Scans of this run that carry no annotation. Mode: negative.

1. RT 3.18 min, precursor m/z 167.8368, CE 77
{"MZ": [58.0856,107.0685,132.8681,167.8368],
 "ab": [5,5,100,10]}

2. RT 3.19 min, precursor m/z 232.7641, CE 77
{"MZ": [132.8682,134.8655,214.9165,232.7657],
 "ab": [90,100,20,16]}

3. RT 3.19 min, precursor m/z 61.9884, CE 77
{"MZ": [45.9935,61.9885],
 "ab": [7,100]}

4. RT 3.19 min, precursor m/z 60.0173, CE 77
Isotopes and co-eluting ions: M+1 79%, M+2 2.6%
{"MZ": [59.9854,60.0173],
 "ab": [1,100]}

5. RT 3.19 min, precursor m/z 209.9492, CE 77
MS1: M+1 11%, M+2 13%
{"MZ": [61.9885,209.9489],
 "ab": [100,15]}

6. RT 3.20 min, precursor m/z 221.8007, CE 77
{"MZ": [61.9885,123.9021,159.8870],
 "ab": [100,27,77]}

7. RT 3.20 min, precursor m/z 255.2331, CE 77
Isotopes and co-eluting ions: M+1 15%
{"MZ": [255.2330],
 "ab": [100]}

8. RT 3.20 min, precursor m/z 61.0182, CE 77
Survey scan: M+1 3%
{"MZ": [61.0182],
 "ab": [100]}

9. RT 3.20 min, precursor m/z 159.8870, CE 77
{"MZ": [40.6182,54.5870,61.9884,80.1331,159.8871],
 "ab": [5,6,100,7,24]}

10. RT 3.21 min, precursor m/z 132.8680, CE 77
{"MZ": [65.0147,132.8680],
 "ab": [1,100]}

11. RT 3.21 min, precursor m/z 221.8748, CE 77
{"MZ": [61.9884,123.9023,159.8870],
 "ab": [100,44,82]}

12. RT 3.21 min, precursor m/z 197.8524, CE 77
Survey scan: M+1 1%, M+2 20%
{"MZ": [45.9933,50.9697,61.9885,70.0691],
 "ab": [5,4,100,5]}

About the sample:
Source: Escherichia coli
MS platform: Thermo Orbitrap Exploris 240
Strain: clinical isolate
Time: 2 h
Dose: 4x MIC
Material: bacterial cell pellet
Dataset: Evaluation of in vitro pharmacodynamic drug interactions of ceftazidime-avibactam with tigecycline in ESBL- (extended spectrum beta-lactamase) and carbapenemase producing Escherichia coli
